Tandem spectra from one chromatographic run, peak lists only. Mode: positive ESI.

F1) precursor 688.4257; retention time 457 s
126.0218   145
201.1632   245
208.0639   130
215.1788   93
321.2516   92
339.2672   192
464.2823   999
465.2868   260
466.2858   104
685.4272   76

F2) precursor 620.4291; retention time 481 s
351.9604   130
393.9730   237
413.9765   123
415.9706   155
455.9860   192
475.9947   195
477.9894   363
540.0073   999
541.0088   110
558.0182   301

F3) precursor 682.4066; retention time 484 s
476.2765   999
477.2765   298
478.2848   47
646.3984   72
682.4078   559

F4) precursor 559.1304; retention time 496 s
223.0598   90
225.0593   69
285.0061   74
287.0058   62
299.0622   82
301.0617   80
301.2106   377
302.2154   97
357.0677   89
559.1322   999

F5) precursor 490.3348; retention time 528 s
208.0425   154
209.0479   34
472.3247   999
473.3281   369
474.3282   104

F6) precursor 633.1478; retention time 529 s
223.0625   39
225.0604   35
285.0136   34
287.0100   48
299.0634   37
355.0681   49
356.0682   72
357.0676   114
359.0699   34
633.1493   999

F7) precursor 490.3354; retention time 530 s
208.0434   189
209.0473   30
472.3248   999
473.3266   364
474.3240   107

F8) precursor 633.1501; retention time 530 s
223.0627   69
225.0525   35
287.0122   50
299.0652   57
355.0710   66
356.0703   42
357.0712   129
361.0257   36
373.0995   35
633.1514   999

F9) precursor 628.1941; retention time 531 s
223.0624   623
281.0482   259
285.0103   348
299.0611   486
355.0701   999
356.0702   345
357.0713   310
359.0275   261
371.1000   283
625.3934   342

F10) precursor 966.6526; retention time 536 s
763.5046   27
966.6513   999

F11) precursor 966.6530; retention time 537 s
215.1472   21
254.2137   21
966.6503   999

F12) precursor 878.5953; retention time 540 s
254.2113   10
346.7946   9
626.3560   9
878.5953   999

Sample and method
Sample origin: Homo sapiens
Acquired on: maXis
Preparation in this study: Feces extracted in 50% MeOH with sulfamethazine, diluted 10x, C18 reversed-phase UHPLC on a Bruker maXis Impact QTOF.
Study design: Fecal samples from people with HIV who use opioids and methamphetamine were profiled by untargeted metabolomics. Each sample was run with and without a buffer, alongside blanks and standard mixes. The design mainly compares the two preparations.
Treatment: with buffer
Material: feces
Clinical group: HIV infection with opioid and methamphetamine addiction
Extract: 50% methanol
Method: C18 RP-UHPLC, Bruker maXis Impact
Title: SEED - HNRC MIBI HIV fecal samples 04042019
